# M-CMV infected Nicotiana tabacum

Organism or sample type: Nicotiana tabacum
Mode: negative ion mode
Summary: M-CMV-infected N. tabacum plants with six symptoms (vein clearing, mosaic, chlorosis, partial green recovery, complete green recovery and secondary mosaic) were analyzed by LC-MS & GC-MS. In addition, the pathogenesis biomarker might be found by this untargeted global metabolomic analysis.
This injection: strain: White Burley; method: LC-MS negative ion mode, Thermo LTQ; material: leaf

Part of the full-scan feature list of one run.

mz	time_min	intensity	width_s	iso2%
644.0	6.09	1.7e3	4	-
538.7	6.09	1.6e3	8	-
193.2	6.09	1.5e3	9	-
426.5	6.09	1.4e3	2	-
587.8	6.09	1.4e3	2	-
818.9	6.09	1.1e3	2	-
906.9	6.09	9.2e2	5	-
618.7	6.10	4.9e3	16	-
505.6	6.10	4.1e3	9	-
749.7	6.10	3.5e3	5	-
389.3	6.10	3.4e3	7	-
682.0	6.10	3.1e3	4	-
663.8	6.10	3.1e3	9	-
623.8	6.10	3.0e3	3	-
689.2	6.10	2.7e3	4	-
919.8	6.10	2.3e3	2	-
702.9	6.10	2.2e3	6	-
729.8	6.10	2.1e3	16	-
935.9	6.10	1.9e3	3	-
692.9	6.10	1.8e3	12	-
903.5	6.10	1.7e3	6	-
341.4	6.10	1.6e3	3	-
225.2	6.10	1.5e3	11	-
935.1	6.10	1.5e3	6	-
323.3	6.10	1.4e3	8	-
291.4	6.10	1.3e3	18	-
439.6	6.10	1.2e3	4	-
338.5	6.10	1.2e3	7	-
900.5	6.10	1.1e3	5	-
562.7	6.11	5.7e3	13	-
475.6	6.11	5.3e3	21	-
731.7	6.11	5.3e3	14	-
507.7	6.11	5.0e3	4	-
415.2	6.11	4.9e3	5	-
723.6	6.11	4.7e3	5	28
924.3	6.11	4.7e3	4	-
622.9	6.11	3.7e3	12	-
942.7	6.11	3.7e3	7	-
665.9	6.11	2.9e3	8	-
424.5	6.11	2.3e3	12	-
474.7	6.11	2.1e3	9	-
624.6	6.11	2.1e3	5	-
395.1	6.11	2.1e3	3	-
625.7	6.11	2.0e3	9	-
371.0	6.11	1.9e3	5	-
267.3	6.11	1.6e3	6	-
385.2	6.11	1.6e3	9	-
412.4	6.11	1.3e3	9	-
521.7	6.11	1.3e3	9	-
975.7	6.11	1.1e3	5	-
316.5	6.11	9.2e2	7	-
273.2	6.11	8.3e2	5	-
217.1	6.11	7.9e2	4	-
392.7	6.12	5.7e3	3	-
172.4	6.12	4.0e3	3	-
957.6	6.12	2.3e3	3	-
951.5	6.12	2.2e3	3	-
429.2	6.12	2.0e3	9	-
795.8	6.12	1.8e3	15	-
694.0	6.12	1.8e3	10	-
410.5	6.12	1.3e3	13	-
609.7	6.12	1.1e3	2	-
354.6	6.12	4.2e3	4	-
664.1	6.12	3.6e3	8	-
407.9	6.12	3.0e3	8	-
821.0	6.12	2.2e3	3	-
465.7	6.12	1.9e3	7	-
249.3	6.12	1.6e3	13	-
748.7	6.12	1.6e3	6	-
675.0	6.12	1.5e3	4	-
535.8	6.12	1.5e3	4	-
812.7	6.12	1.4e3	6	-
715.6	6.12	1.4e3	7	-
969.5	6.12	1.4e3	11	-
740.5	6.12	1.3e3	5	-
765.6	6.13	4.5e3	4	27
465.4	6.13	2.7e3	4	-
367.5	6.13	2.5e3	4	-
271.3	6.13	2.3e3	8	-
452.7	6.13	1.9e3	3	-
128.1	6.13	1.8e3	23	-
326.7	6.13	1.7e3	2	-
683.8	6.13	1.7e3	11	-
686.8	6.13	1.7e3	5	-
684.4	6.13	1.4e3	6	-
608.8	6.13	1.4e3	14	-
929.5	6.13	1.2e3	9	-
959.4	6.13	1.0e3	4	-
409.4	6.14	4.3e3	4	-
954.7	6.14	2.6e3	10	-
111.1	6.14	2.2e3	3	-
711.6	6.14	2.1e3	13	-
251.3	6.14	1.6e3	2	-
610.6	6.14	1.5e3	11	-
188.1	6.14	1.4e3	19	-
264.5	6.14	1.3e3	9	-
735.7	6.14	1.1e3	5	-
703.4	6.15	2.7e3	3	-
535.1	6.15	1.4e3	8	-
927.6	6.15	1.3e3	5	-
979.6	6.15	1.2e3	4	-
944.9	6.15	1.1e3	8	-
805.2	6.15	4.4e3	6	-
699.6	6.15	2.0e3	8	-
656.1	6.15	1.8e3	3	-
169.1	6.15	1.8e3	9	-
685.5	6.15	1.6e3	5	-
677.5	6.15	1.6e3	6	-
931.6	6.15	1.3e3	2	-
361.4	6.15	1.3e3	8	-
654.1	6.15	1.3e3	5	-
95.0	6.16	5.0e3	35	-
861.7	6.16	4.2e3	4	-
779.4	6.16	4.0e3	13	-
639.5	6.16	2.8e3	5	-
750.7	6.16	2.1e3	12	-
807.7	6.16	2.0e3	7	-
921.5	6.16	2.0e3	3	-
892.6	6.16	1.9e3	7	-
395.3	6.16	1.5e3	4	-
715.8	6.16	1.4e3	3	-
643.7	6.16	1.4e3	6	-
713.9	6.16	1.3e3	5	-
848.3	6.17	5.4e3	11	24
664.9	6.17	5.3e3	9	-
859.2	6.17	4.9e3	9	-
922.4	6.17	3.4e3	2	-
673.7	6.17	3.3e3	12	-
757.3	6.17	3.1e3	5	-
694.9	6.17	2.5e3	2	-
681.6	6.17	1.9e3	4	-
794.7	6.17	1.7e3	9	-
945.5	6.17	1.3e3	8	-
627.7	6.17	1.3e3	7	-
952.7	6.17	1.3e3	7	-
421.5	6.17	1.3e3	10	-
315.3	6.17	1.3e3	7	-
991.6	6.17	1.1e3	4	-
919.7	6.17	1.1e3	4	-
387.6	6.17	1.0e3	6	-
963.6	6.17	8.7e2	3	-
237.2	6.17	7.4e2	5	-
708.7	6.18	3.0e3	4	-
870.7	6.18	2.3e3	5	-
921.3	6.18	1.7e3	4	-
769.7	6.18	1.5e3	3	-
685.0	6.18	8.8e2	5	-
183.1	6.18	5.4e3	37	-
102.0	6.18	5.3e3	53	-
144.2	6.18	3.3e3	9	-
212.7	6.18	2.8e3	5	-
177.1	6.18	2.8e3	24	-
707.7	6.18	2.7e3	8	-
910.4	6.18	1.0e3	4	-
801.3	6.18	1.0e3	4	-
787.7	6.19	5.6e3	4	-
862.3	6.19	4.9e3	8	-
253.2	6.19	4.0e3	16	-
783.7	6.19	3.1e3	12	-
891.5	6.19	2.6e3	12	-
529.5	6.19	2.5e3	3	-
130.0	6.19	1.9e3	45	-
753.6	6.19	1.9e3	22	-
904.8	6.19	1.8e3	6	-
737.7	6.19	1.2e3	3	-
932.1	6.19	1.1e3	2	-
321.2	6.19	1.1e3	3	-
860.7	6.20	6.1e3	7	-
665.7	6.20	4.4e3	3	-
400.1	6.20	3.1e3	9	-
641.6	6.20	2.4e3	12	-
722.8	6.20	2.1e3	6	-
978.3	6.20	2.0e3	1	-
801.7	6.20	1.7e3	5	-
836.6	6.20	1.7e3	5	-
756.6	6.20	1.4e3	4	-
972.9	6.20	1.3e3	10	-
355.0	6.21	4.1e3	5	-
191.1	6.21	2.0e3	25	-
905.5	6.21	1.9e3	3	-
797.6	6.21	1.9e3	5	-
535.7	6.21	1.6e3	5	-
916.5	6.21	1.3e3	6	-
970.8	6.21	1.3e3	8	-
489.5	6.21	1.1e3	3	-
398.9	6.21	6.0e3	3	-
774.8	6.21	4.8e3	17	-
941.5	6.21	4.8e3	10	-
912.8	6.21	3.6e3	3	-
788.7	6.21	3.4e3	5	-
367.5	6.21	2.8e3	4	-
667.4	6.21	2.5e3	5	-
780.5	6.21	2.3e3	10	-
207.2	6.21	2.3e3	6	-
160.2	6.21	2.1e3	14	-
802.7	6.21	2.1e3	3	-
388.6	6.21	2.1e3	2	-
676.4	6.21	2.0e3	3	-
822.7	6.21	2.0e3	11	-
148.1	6.21	2.0e3	45	-
823.8	6.21	1.9e3	5	-
785.6	6.21	1.5e3	3	-
734.6	6.21	1.5e3	5	-
607.5	6.21	1.4e3	2	-
796.7	6.21	1.3e3	7	-
703.8	6.21	1.3e3	4	-
467.5	6.21	1.2e3	3	-
782.7	6.22	6.2e3	13	-
599.1	6.22	4.0e3	3	-
825.6	6.22	3.6e3	3	-
642.9	6.22	3.5e3	1	-
155.1	6.22	3.2e3	22	-
326.6	6.22	3.1e3	2	-
381.5	6.22	3.0e3	2	-
818.9	6.22	2.9e3	5	-
181.1	6.22	2.5e3	19	-
168.1	6.22	2.5e3	21	-
682.9	6.22	2.4e3	11	-
162.1	6.22	2.4e3	6	-
754.5	6.22	2.4e3	4	-
397.9	6.22	2.4e3	4	-
182.2	6.22	2.3e3	3	-
705.5	6.22	2.2e3	2	-
339.6	6.22	2.1e3	4	-
523.5	6.22	2.1e3	4	-
223.2	6.22	2.1e3	7	-
495.5	6.22	2.1e3	9	-
911.5	6.22	1.9e3	5	-
651.8	6.22	1.9e3	10	-
877.7	6.22	1.9e3	4	-
829.6	6.22	1.8e3	5	-
337.5	6.22	1.8e3	5	-
953.6	6.22	1.7e3	3	-
687.4	6.22	1.7e3	2	-
657.0	6.22	1.5e3	7	-
231.1	6.22	1.5e3	5	-
235.2	6.22	1.4e3	10	-
338.8	6.22	1.4e3	3	-
431.7	6.22	1.4e3	3	-
851.8	6.22	1.3e3	5	-
494.6	6.22	1.2e3	6	-
653.8	6.22	1.2e3	4	-
501.5	6.22	1.1e3	3	-
739.6	6.22	1.0e3	6	-
585.8	6.22	9.2e2	3	-
203.0	6.22	8.9e2	17	-
341.4	6.22	8.7e2	4	-
996.0	6.22	8.5e2	4	-
390.9	6.23	5.1e3	2	-
391.9	6.23	4.7e3	1	-
407.5	6.23	2.8e3	5	-
821.7	6.23	2.1e3	8	-
955.8	6.23	2.0e3	4	-
349.5	6.23	1.9e3	7	-
824.8	6.23	1.7e3	6	-
701.5	6.23	1.7e3	3	-
712.8	6.23	1.4e3	3	-
958.8	6.23	1.4e3	3	-
764.7	6.23	1.2e3	4	-
176.1	6.23	1.1e3	12	-
261.3	6.23	1.0e3	3	-
298.4	6.23	1.0e3	6	-
291.4	6.23	9.9e2	7	-
327.6	6.24	5.6e3	3	-
599.4	6.24	3.3e3	3	-
935.4	6.24	2.2e3	6	-
170.1	6.24	1.7e3	25	-
805.7	6.24	1.5e3	2	-
971.8	6.24	1.1e3	6	-
931.6	6.24	1.1e3	4	-
625.0	6.24	1.0e3	4	-
657.7	6.24	8.1e2	4	-
321.4	6.24	7.7e2	8	-
868.6	6.24	7.6e2	4	-
817.7	6.25	5.4e3	4	-
943.4	6.25	1.6e3	3	-
977.9	6.25	1.2e3	7	-
220.3	6.25	9.9e2	7	-
963.4	6.25	7.1e2	3	-
753.3	6.25	3.1e3	3	-
195.1	6.25	1.4e3	9	-
870.6	6.25	1.3e3	3	-
230.0	6.25	1.2e3	10	-
549.5	6.25	1.1e3	6	-
424.5	6.25	8.2e2	3	-
708.1	6.25	7.3e2	4	-
905.9	6.26	1.1e3	4	-
232.1	6.26	8.3e2	18	-
228.3	6.27	2.3e3	6	-
370.9	6.27	2.1e3	6	-
282.5	6.27	1.9e3	6	-
154.1	6.27	1.4e3	19	-
737.9	6.27	1.2e3	2	-
730.5	6.27	8.8e2	4	-
800.6	6.27	8.5e2	4	-
264.7	6.28	2.1e3	5	-
358.0	6.28	1.8e3	5	-
286.7	6.28	1.4e3	9	-
420.8	6.28	9.8e2	5	-
278.5	6.28	8.8e2	6	-
455.4	6.28	7.0e2	6	-
817.0	6.28	6.8e2	2	-
462.4	6.28	8.8e2	7	-
376.7	6.28	7.6e2	4	-
243.0	6.29	3.8e3	15	-
440.6	6.29	2.9e3	6	-
85.0	6.29	2.5e3	36	-
370.6	6.29	1.9e3	6	-
384.7	6.29	9.7e2	5	-
679.0	6.29	8.3e2	4	-
484.7	6.30	1.5e3	6	-
309.2	6.30	1.2e3	2	-
305.1	6.30	9.5e2	6	-
410.7	6.30	9.2e2	3	-
314.3	6.30	8.4e2	16	-
250.8	6.31	4.5e3	10	-
356.2	6.31	2.0e3	3	-
367.9	6.31	1.3e3	4	-
613.1	6.31	1.2e3	3	-
436.8	6.31	1.1e3	5	-
244.9	6.31	8.5e2	25	-
413.0	6.31	8.5e2	3	-
409.8	6.31	8.4e2	6	-
272.8	6.32	1.8e3	8	-
313.1	6.32	1.4e3	4	-
378.9	6.32	1.0e3	2	-
244.1	6.32	8.6e2	9	-
492.4	6.32	8.1e2	2	-
441.8	6.32	7.8e2	2	-
198.1	6.33	1.6e3	18	-
433.1	6.33	1.1e3	3	-
398.1	6.33	8.3e2	4	-
502.6	6.33	7.3e2	5	-
382.8	6.33	6.8e2	5	-
334.0	6.33	1.1e3	3	-
267.0	6.33	1.0e3	22	-
324.9	6.33	8.5e2	6	-
375.8	6.33	8.5e2	4	-
146.0	6.34	4.7e3	29	-
202.3	6.34	8.2e2	5	-
323.1	6.34	6.9e2	6	-
265.0	6.35	8.4e2	9	-
316.8	6.35	8.1e2	2	-
200.1	6.36	1.1e3	28	-
378.7	6.36	1.0e3	6	-
348.1	6.36	8.7e2	2	-
524.8	6.36	7.2e2	1	-
86.2	6.37	1.5e3	4	-
209.1	6.37	1.1e3	29	-
221.1	6.37	8.6e2	11	-
367.2	6.37	6.7e2	3	-
252.0	6.37	7.5e2	11	-
365.0	6.37	7.4e2	7	-
233.1	6.37	7.3e2	27	-
291.1	6.37	7.1e2	3	-
395.9	6.39	7.6e2	5	-
250.2	6.40	1.6e3	5	-
127.0	6.41	3.4e3	37	-
106.2	6.41	1.9e3	15	-
266.6	6.41	8.7e2	6	-
206.2	6.41	7.3e2	8	-
110.1	6.42	8.2e2	14	-
270.2	6.43	9.7e2	3	-
312.6	6.43	9.5e2	4	-
432.9	6.43	8.1e2	2	-
204.2	6.43	7.9e2	21	-
134.1	6.44	3.0e3	26	-
156.2	6.44	1.3e3	15	-
350.2	6.44	7.4e2	3	-
160.1	6.46	9.3e2	5	-
192.2	6.46	1.1e3	8	-
144.1	6.51	3.1e3	25	-
228.2	6.51	1.7e3	2	-
400.2	6.51	9.2e2	1	-
247.0	6.51	8.1e2	21	-
244.4	6.51	7.7e2	3	-
192.9	6.51	1.4e3	37	-
401.0	6.51	7.8e2	6	-
212.2	6.52	1.4e3	2	-
111.1	6.53	1.9e3	13	-
329.0	6.53	7.5e2	14	-
178.2	6.54	2.0e3	18	-
236.9	6.54	1.2e3	23	-
264.1	6.59	8.3e2	20	-
222.2	6.60	1.4e3	4	-
236.4	6.61	1.4e3	12	-
88.2	6.70	3.9e3	53	-
236.5	6.72	1.0e3	3	-
236.8	6.78	8.3e2	9	-
222.1	6.80	7.6e2	2	-
160.2	6.83	7.8e2	18	-
178.2	7.01	1.9e3	2	-
86.2	7.02	1.8e3	31	-
96.2	7.06	1.9e3	4	-
111.3	7.16	2.1e3	4	-
222.0	7.20	9.9e2	5	-
178.2	7.21	1.2e3	8	-
88.1	7.23	2.0e3	10	-
111.1	7.25	1.1e3	7	-
88.1	7.37	1.8e3	7	-
